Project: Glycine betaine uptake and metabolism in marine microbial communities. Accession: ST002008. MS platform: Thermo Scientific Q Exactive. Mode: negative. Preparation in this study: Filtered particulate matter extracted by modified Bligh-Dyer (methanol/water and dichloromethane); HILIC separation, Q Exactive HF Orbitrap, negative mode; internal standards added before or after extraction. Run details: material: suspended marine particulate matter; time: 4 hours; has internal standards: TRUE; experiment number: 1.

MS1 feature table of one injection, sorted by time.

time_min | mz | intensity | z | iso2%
14.20 | 111.0553 | 4.2e5 | - | -
14.20 | 159.0668 | 4.1e5 | - | -
14.20 | 72.0079 | 1.9e5 | - | -
14.20 | 100.0392 | 1.8e5 | - | -
14.22 | 66.0086 | 5.6e5 | - | -
14.22 | 122.0350 | 5.5e5 | - | -
14.22 | 134.0350 | 5.0e5 | - | -
14.22 | 110.0349 | 5.0e5 | - | -
14.22 | 107.0240 | 4.9e5 | - | -
14.22 | 121.0397 | 2.2e5 | - | -
14.22 | 137.0347 | 1.5e5 | - | -
14.22 | 173.0462 | 1.2e5 | - | -
14.23 | 105.0447 | 5.3e5 | - | -
14.23 | 120.0557 | 4.8e5 | - | -
14.25 | 114.9351 | 1.9e5 | - | -
14.25 | 113.0346 | 1.4e5 | - | -
14.27 | 163.0617 | 6.8e5 | - | -
14.27 | 68.0130 | 6.4e5 | - | -
14.27 | 124.0506 | 4.1e5 | - | -
14.27 | 138.0663 | 3.0e5 | - | -
14.27 | 434.8140 | 2.6e5 | - | -
14.27 | 69.0082 | 2.3e5 | - | -
14.27 | 177.0775 | 2.3e5 | - | -
14.28 | 165.0187 | 2.4e5 | - | -
14.30 | 196.8848 | 2.8e5 | - | -
14.32 | 61.0270 | 3.0e5 | - | -
14.33 | 339.9045 | 1.6e5 | - | -
14.35 | 61.0042 | 1.7e5 | - | -
14.35 | 238.8789 | 1.3e5 | - | -
14.35 | 158.9338 | 1.1e5 | - | -
14.36 | 60.9789 | 2.4e5 | - | -
14.39 | 85.0283 | 1.3e5 | - | -
14.44 | 148.0508 | 5.6e5 | - | -
14.44 | 163.0618 | 4.8e5 | - | -
14.44 | 107.0434 | 3.2e5 | - | -
14.44 | 172.0623 | 2.3e5 | - | -
14.44 | 107.0372 | 1.5e5 | - | -
14.44 | 191.0194 | 9.5e4 | - | -
14.46 | 60.8696 | 5.8e5 | - | -
14.46 | 128.9670 | 1.5e5 | - | -
14.48 | 176.9320 | 2.2e5 | - | -
14.51 | 175.0620 | 3.0e5 | - | -
14.53 | 121.0509 | 6.6e5 | - | -
14.53 | 202.0731 | 1.8e5 | - | -
14.53 | 216.0889 | 1.8e5 | - | -
14.53 | 190.0730 | 1.7e5 | - | -
14.53 | 125.0347 | 1.7e5 | - | -
14.53 | 119.0241 | 1.5e5 | - | -
14.53 | 94.9919 | 1.2e5 | - | -
14.53 | 166.0537 | 1.1e5 | - | -
14.54 | 72.0079 | 1.5e5 | - | -
14.54 | 105.9348 | 1.4e5 | - | -
14.57 | 105.0447 | 5.6e5 | - | -
14.57 | 130.0401 | 5.5e5 | - | -
14.57 | 122.0349 | 4.5e5 | - | -
14.57 | 162.0666 | 3.5e5 | - | -
14.57 | 93.0083 | 2.9e5 | - | -
14.57 | 144.0559 | 2.3e5 | - | -
14.57 | 198.0782 | 2.2e5 | - | -
14.57 | 173.0462 | 1.8e5 | - | -
14.57 | 173.0826 | 1.8e5 | - | -
14.57 | 146.0351 | 1.6e5 | - | -
14.57 | 110.0430 | 1.4e5 | - | -
14.57 | 120.0193 | 1.2e5 | - | -
14.57 | 89.0233 | 1.2e5 | - | -
14.57 | 184.0622 | 1.1e5 | - | -
14.60 | 166.0616 | 1.1e5 | - | -
14.60 | 141.0005 | 1.1e5 | - | -
14.62 | 174.0666 | 1.2e5 | - | -
14.64 | 249.9704 | 2.0e5 | - | -
14.65 | 227.9049 | 1.6e5 | - | -
14.67 | 123.9010 | 2.0e5 | - | -
14.67 | 80.9156 | 1.2e5 | - | -
14.68 | 120.0557 | 6.7e5 | - | -
14.68 | 157.0512 | 5.7e5 | - | -
14.68 | 133.0510 | 5.0e5 | - | -
14.68 | 80.0106 | 1.9e5 | - | -
14.70 | 87.0188 | 1.7e5 | - | -
14.72 | 339.9045 | 1.9e5 | - | -
14.72 | 133.9841 | 1.1e5 | - | -
14.75 | 61.0173 | 4.0e5 | - | -
14.78 | 265.9108 | 1.5e5 | - | -
14.78 | 134.9809 | 1.1e5 | - | -
14.78 | 89.0232 | 9.7e4 | - | -
14.79 | 61.0268 | 3.5e5 | - | -
14.79 | 129.0547 | 1.2e5 | - | -
14.83 | 61.0103 | 1.5e5 | - | -
14.84 | 72.0079 | 1.9e5 | - | -
14.84 | 94.9920 | 1.6e5 | - | -
14.84 | 240.8710 | 1.4e5 | - | -
14.86 | 61.0176 | 2.9e5 | - | -
14.89 | 61.0041 | 4.4e5 | - | -
14.89 | 61.0030 | 2.8e5 | - | -
14.89 | 171.1384 | 1.4e5 | - | -
14.90 | 95.0240 | 4.4e5 | - | -
14.90 | 141.0005 | 1.3e5 | - | -
14.90 | 85.0283 | 1.2e5 | - | -
14.92 | 162.9593 | 1.1e5 | - | -
14.94 | 89.0134 | 1.5e5 | - | -
14.95 | 187.0619 | 2.8e5 | - | -
14.98 | 60.9566 | 3.7e5 | - | -
14.98 | 210.0591 | 2.1e5 | - | -
14.98 | 80.9156 | 1.3e5 | - | -
15.00 | 105.0447 | 6.3e5 | - | -
15.00 | 120.0556 | 6.3e5 | - | -
15.00 | 171.0669 | 5.9e5 | - | -
15.00 | 118.0400 | 5.4e5 | - | -
15.00 | 157.0512 | 5.3e5 | - | -
15.00 | 159.0669 | 4.8e5 | - | -
15.00 | 189.0776 | 3.4e5 | - | -
15.00 | 160.0508 | 2.7e5 | - | -
15.00 | 90.0086 | 2.7e5 | - | -
15.00 | 146.0715 | 2.5e5 | - | -
15.00 | 216.0888 | 2.2e5 | - | -
15.00 | 190.0730 | 1.8e5 | - | -
15.01 | 173.0462 | 2.4e5 | - | -
15.01 | 173.0826 | 2.2e5 | - | -
15.03 | 112.9982 | 2.4e5 | - | -
15.03 | 129.0912 | 1.5e5 | - | -
15.03 | 265.9103 | 9.9e4 | - | -
15.05 | 150.0664 | 5.8e5 | - | -
15.05 | 66.0086 | 5.5e5 | - | -
15.05 | 111.0553 | 4.8e5 | - | -
15.05 | 175.0619 | 4.7e5 | - | -
15.05 | 110.0349 | 4.5e5 | - | -
15.05 | 123.0554 | 4.2e5 | - | -
15.05 | 107.0240 | 4.2e5 | - | -
15.05 | 124.0506 | 4.1e5 | - | -
15.05 | 108.0192 | 4.1e5 | - | -
15.05 | 177.0776 | 3.6e5 | - | -
15.05 | 97.0396 | 3.6e5 | - | -
15.05 | 138.0663 | 3.2e5 | - | -
15.05 | 149.0460 | 3.2e5 | - | -
15.05 | 93.0082 | 2.3e5 | - | -
15.05 | 111.0189 | 2.3e5 | - | -
15.05 | 121.0397 | 2.3e5 | - | -
15.05 | 161.0460 | 2.3e5 | - | -
15.05 | 84.0191 | 2.3e5 | - | -
15.05 | 67.0290 | 2.3e5 | - | -
15.05 | 152.0457 | 2.0e5 | - | -
15.05 | 172.0622 | 2.0e5 | - | -
15.05 | 125.0346 | 2.0e5 | - | -
15.05 | 202.0731 | 2.0e5 | - | -
15.05 | 161.0825 | 1.9e5 | - | -
15.05 | 137.0348 | 1.9e5 | - | -
15.05 | 96.0080 | 1.7e5 | - | -
15.05 | 114.9352 | 1.7e5 | - | -
15.05 | 108.0556 | 1.7e5 | - | -
15.05 | 166.0615 | 1.6e5 | - | -
15.05 | 108.0386 | 1.4e5 | - | -
15.05 | 134.0714 | 1.4e5 | - | -
15.05 | 113.0346 | 1.4e5 | - | -
15.05 | 165.0775 | 1.4e5 | - | -
15.06 | 100.0393 | 1.3e5 | - | -
15.08 | 225.0893 | 1.2e5 | - | -
15.11 | 198.0781 | 2.2e5 | - | -
15.11 | 304.9208 | 1.3e5 | - | -
15.11 | 210.0782 | 1.3e5 | - | -
15.14 | 134.9809 | 1.4e5 | - | -
15.14 | 171.1383 | 1.3e5 | - | -
15.14 | 88.9869 | 1.3e5 | - | -
15.14 | 89.0232 | 1.1e5 | - | -
15.20 | 162.9594 | 8.8e4 | - | -
15.20 | 173.9771 | 8.8e4 | - | -
15.22 | 213.0736 | 1.5e5 | - | -
15.23 | 96.9687 | 4.7e5 | - | -
15.25 | 105.9348 | 1.9e5 | - | -
15.25 | 138.0187 | 1.8e5 | - | -
15.25 | 114.9338 | 1.7e5 | - | -
15.25 | 256.9468 | 1.6e5 | - | -
15.25 | 214.9334 | 1.5e5 | - | -
15.27 | 122.0350 | 4.5e5 | - | -
15.27 | 130.0401 | 4.2e5 | - | -
15.27 | 144.0558 | 2.8e5 | - | -
15.27 | 137.0347 | 2.0e5 | - | -
15.27 | 108.0192 | 2.0e5 | - | -
15.27 | 61.0368 | 1.6e5 | - | -
15.27 | 129.0911 | 1.2e5 | - | -
15.28 | 98.9657 | 1.8e5 | - | -
15.30 | 72.0079 | 1.9e5 | - | -
15.32 | 248.9225 | 1.9e5 | - | -
15.32 | 206.9521 | 1.3e5 | - | -
15.33 | 60.9668 | 6.0e5 | - | -
15.33 | 61.0049 | 2.7e5 | - | -
15.33 | 215.0739 | 1.9e5 | - | -
15.33 | 166.0536 | 1.5e5 | - | -
15.33 | 277.9178 | 1.3e5 | - | -
15.35 | 322.9190 | 1.0e5 | - | -
15.38 | 256.9111 | 1.0e5 | - | -
15.43 | 61.0273 | 4.1e5 | - | -
15.43 | 149.0460 | 1.6e5 | - | -
15.43 | 198.9557 | 1.4e5 | - | -
15.44 | 88.0028 | 2.2e5 | - | -
15.44 | 60.9743 | 1.8e5 | - | -
15.46 | 133.9841 | 1.7e5 | - | -
15.46 | 199.1699 | 1.1e5 | - | -
15.47 | 60.9665 | 5.5e5 | - | -
15.49 | 103.9978 | 1.3e5 | - | -
15.51 | 60.9673 | 3.8e5 | - | -
15.51 | 171.1384 | 1.5e5 | - | -
15.51 | 158.9926 | 1.5e5 | - | -
15.51 | 339.9047 | 1.3e5 | - | -
15.51 | 310.9039 | 1.0e5 | - | -
15.51 | 115.0025 | 9.9e4 | - | -
15.52 | 194.9053 | 1.8e5 | - | -
15.52 | 112.9981 | 1.4e5 | - | -
15.54 | 222.9148 | 1.2e5 | - | -
15.55 | 117.9276 | 3.1e5 | - | -
15.55 | 256.9111 | 1.3e5 | - | -
15.55 | 143.9148 | 1.1e5 | - | -
15.55 | 240.9461 | 1.0e5 | - | -
15.57 | 202.0732 | 1.5e5 | - | -
15.60 | 134.9810 | 1.8e5 | - | -
15.60 | 105.9348 | 1.3e5 | - | -
15.62 | 61.0057 | 2.2e5 | - | -
15.62 | 99.9247 | 1.4e5 | - | -
15.62 | 125.0347 | 9.9e4 | - | -
15.65 | 272.9245 | 1.7e5 | - | -
15.65 | 177.0775 | 1.3e5 | - | -
15.69 | 114.9352 | 2.0e5 | - | -
15.69 | 214.9336 | 1.0e5 | - | -
15.71 | 214.0805 | 2.0e5 | - | -
15.71 | 304.9207 | 1.7e5 | - | -
15.71 | 188.9539 | 1.6e5 | - | -
15.73 | 257.9214 | 1.4e5 | - | -
15.74 | 227.9086 | 2.2e5 | - | -
15.74 | 256.9468 | 1.4e5 | - | -
15.76 | 101.0233 | 2.2e5 | - | -
15.76 | 97.0396 | 2.0e5 | - | -
15.76 | 187.0620 | 1.6e5 | - | -
15.76 | 146.0350 | 1.3e5 | - | -
15.76 | 137.0347 | 1.2e5 | - | -
15.77 | 60.9784 | 2.6e5 | - | -
15.79 | 163.0618 | 4.4e5 | - | -
15.79 | 129.0911 | 1.7e5 | - | -
15.79 | 101.0345 | 1.2e5 | - | -
15.81 | 165.0186 | 4.1e5 | - | -
15.81 | 107.0240 | 2.9e5 | - | -
15.82 | 60.9567 | 3.6e5 | - | -
15.85 | 121.0509 | 5.8e5 | - | -
15.85 | 118.0400 | 4.8e5 | - | -
15.85 | 147.0668 | 3.1e5 | - | -
15.88 | 174.9736 | 1.3e5 | - | -
15.90 | 248.9224 | 1.9e5 | - | -
15.90 | 61.0366 | 1.7e5 | - | -
15.90 | 206.9521 | 1.6e5 | - | -
15.90 | 249.9704 | 1.4e5 | - | -
15.95 | 173.9770 | 1.3e5 | - | -
15.95 | 78.9176 | 1.2e5 | - | -
15.96 | 202.0731 | 1.6e5 | - | -
15.96 | 172.0623 | 1.5e5 | - | -
15.96 | 188.9538 | 1.5e5 | - | -
15.96 | 173.0825 | 1.5e5 | - | -
15.98 | 61.0272 | 3.1e5 | - | -
15.98 | 257.9213 | 1.5e5 | - | -
15.98 | 157.0115 | 1.1e5 | - | -
15.99 | 148.0507 | 6.8e5 | - | -
15.99 | 122.0349 | 5.6e5 | - | -
15.99 | 163.0618 | 5.6e5 | - | -
15.99 | 82.0286 | 5.3e5 | - | -
15.99 | 90.0086 | 4.7e5 | - | -
15.99 | 108.0192 | 3.5e5 | - | -
15.99 | 93.0083 | 2.9e5 | - | -
15.99 | 283.2645 | 2.9e5 | - | -
15.99 | 166.0614 | 2.6e5 | - | -
15.99 | 190.0730 | 2.0e5 | - | -
15.99 | 119.0241 | 2.0e5 | - | -
15.99 | 125.0346 | 1.9e5 | - | -
15.99 | 116.0244 | 1.8e5 | - | -
15.99 | 72.0079 | 1.7e5 | - | -
15.99 | 134.0714 | 1.5e5 | - | -
15.99 | 133.0397 | 1.5e5 | - | -
15.99 | 96.0080 | 1.5e5 | - | -
16.01 | 111.0189 | 1.8e5 | - | -
16.03 | 339.9046 | 1.6e5 | - | -
16.03 | 162.9593 | 9.6e4 | - | -
16.06 | 100.0393 | 1.3e5 | - | -
16.07 | 171.1384 | 1.7e5 | - | -
16.07 | 144.0558 | 1.6e5 | - | -
16.07 | 133.9841 | 1.2e5 | - | -
16.09 | 146.0351 | 1.3e5 | - | -
16.10 | 60.9667 | 5.9e5 | - | -
16.10 | 111.0553 | 2.7e5 | - | -
16.10 | 97.0396 | 2.0e5 | - | -
16.12 | 256.9469 | 1.4e5 | - | -
16.14 | 112.9981 | 1.5e5 | - | -
16.15 | 61.0067 | 1.9e5 | - | -
16.15 | 257.9214 | 1.0e5 | - | -
16.17 | 80.0106 | 2.3e5 | - | -
16.17 | 61.9983 | 1.9e5 | - | -
16.18 | 248.9224 | 1.3e5 | - | -
16.18 | 240.9462 | 9.7e4 | - | -
16.21 | 216.0889 | 1.5e5 | - | -
16.21 | 173.0826 | 1.2e5 | - | -
16.23 | 198.0780 | 1.4e5 | - | -
16.25 | 163.0618 | 6.0e5 | - | -
16.25 | 119.0241 | 1.4e5 | - | -
16.25 | 210.0783 | 1.0e5 | - | -
16.25 | 322.9189 | 9.1e4 | - | -
16.26 | 227.9070 | 2.2e5 | - | -
16.26 | 61.0045 | 2.1e5 | - | -
16.29 | 203.9286 | 1.0e5 | - | -
16.29 | 141.0006 | 9.5e4 | - | -
16.31 | 214.0799 | 1.8e5 | - | -
16.32 | 60.9566 | 3.1e5 | - | -
16.36 | 61.0032 | 2.6e5 | - | -
16.36 | 123.9010 | 1.9e5 | - | -
16.36 | 60.9741 | 1.6e5 | - | -
16.36 | 105.9348 | 1.5e5 | - | -
16.36 | 166.0615 | 1.3e5 | - | -
16.37 | 190.0729 | 2.0e5 | - | -
16.37 | 114.9352 | 1.8e5 | - | -
16.39 | 138.0663 | 2.4e5 | - | -
16.40 | 256.9112 | 1.9e5 | - | -
16.45 | 265.9106 | 1.8e5 | - | -
16.45 | 111.0189 | 1.6e5 | - | -
16.45 | 134.0714 | 1.1e5 | - | -
16.45 | 141.0004 | 1.1e5 | - | -
16.47 | 105.0447 | 5.6e5 | - | -
16.47 | 173.0462 | 2.3e5 | - | -
16.47 | 187.0620 | 1.8e5 | - | -
16.47 | 89.0232 | 1.4e5 | - | -
16.47 | 135.0554 | 1.2e5 | - | -
16.51 | 61.0270 | 2.6e5 | - | -
16.51 | 210.0591 | 1.8e5 | - | -
16.51 | 129.0912 | 1.2e5 | - | -
16.53 | 304.9207 | 2.0e5 | - | -
16.53 | 60.9779 | 1.9e5 | - | -
16.54 | 137.0347 | 1.6e5 | - | -
16.54 | 213.0737 | 1.5e5 | - | -
16.54 | 190.0729 | 1.4e5 | - | -
16.56 | 248.9224 | 2.4e5 | - | -
16.58 | 171.0669 | 6.7e5 | - | -
16.58 | 134.0351 | 6.4e5 | - | -
16.58 | 90.0087 | 6.2e5 | - | -
16.58 | 130.0401 | 5.9e5 | - | -
16.58 | 136.0507 | 5.7e5 | - | -
16.58 | 175.0620 | 5.2e5 | - | -
16.58 | 157.0512 | 4.5e5 | - | -
16.58 | 159.0669 | 4.3e5 | - | -
16.58 | 186.0780 | 3.7e5 | - | -
16.58 | 107.0240 | 3.5e5 | - | -
16.58 | 124.0506 | 3.1e5 | - | -
16.58 | 121.0397 | 3.0e5 | - | -
16.58 | 172.0622 | 2.9e5 | - | -
16.58 | 162.0666 | 2.9e5 | - | -
16.58 | 202.0731 | 2.9e5 | - | -
16.58 | 133.0398 | 2.8e5 | - | -
16.58 | 144.0559 | 2.6e5 | - | -
16.58 | 189.0777 | 2.6e5 | - | -
16.58 | 149.0460 | 2.4e5 | - | -
16.58 | 146.0351 | 2.4e5 | - | -
16.58 | 198.0782 | 2.1e5 | - | -
16.58 | 66.0086 | 1.9e5 | - | -
16.58 | 173.0826 | 1.8e5 | - | -
16.58 | 134.9809 | 1.7e5 | - | -
16.58 | 96.0556 | 1.6e5 | - | -
16.58 | 198.9557 | 1.4e5 | - | -
16.58 | 140.0456 | 1.2e5 | - | -
16.61 | 117.0184 | 1.6e5 | - | -
16.61 | 203.9285 | 1.2e5 | - | -
16.62 | 257.9213 | 1.2e5 | - | -
16.65 | 265.9106 | 1.2e5 | - | -
16.73 | 188.9539 | 1.8e5 | - | -
16.75 | 61.0031 | 3.7e5 | - | -
16.75 | 227.9028 | 2.3e5 | - | -
16.75 | 171.1384 | 1.9e5 | - | -
16.78 | 60.9667 | 6.3e5 | - | -
16.78 | 130.0401 | 5.0e5 | - | -
16.78 | 61.0368 | 1.7e5 | - | -
16.78 | 272.9245 | 1.7e5 | - | -
16.78 | 201.0780 | 1.3e5 | - | -
16.78 | 119.0241 | 1.2e5 | - | -
16.80 | 122.0349 | 6.4e5 | - | -
16.80 | 206.9521 | 1.9e5 | - | -
16.80 | 108.0556 | 9.8e4 | - | -
16.81 | 136.0507 | 6.7e5 | - | -
16.81 | 134.0350 | 5.5e5 | - | -
16.81 | 82.0399 | 5.2e5 | - | -
16.81 | 159.0668 | 4.1e5 | - | -
16.81 | 107.0240 | 3.9e5 | - | -
16.81 | 95.0240 | 3.6e5 | - | -
16.81 | 97.0396 | 3.1e5 | - | -
16.81 | 147.0667 | 2.9e5 | - | -
16.81 | 173.0462 | 2.2e5 | - | -
16.81 | 111.0189 | 2.1e5 | - | -
16.81 | 164.0459 | 1.8e5 | - | -
16.81 | 113.0346 | 1.8e5 | - | -
16.81 | 174.0668 | 1.6e5 | - | -
16.81 | 150.0301 | 1.5e5 | - | -
16.81 | 120.0193 | 1.3e5 | - | -
16.81 | 72.9920 | 1.2e5 | - | -
16.81 | 112.0393 | 8.9e4 | - | -
16.83 | 120.0557 | 5.4e5 | - | -
16.83 | 146.0351 | 1.9e5 | - | -
16.83 | 166.0616 | 1.4e5 | - | -
16.83 | 107.0372 | 1.4e5 | - | -
16.83 | 173.9771 | 1.1e5 | - | -
16.84 | 135.9442 | 2.5e5 | - | -
16.84 | 245.9140 | 1.5e5 | - | -
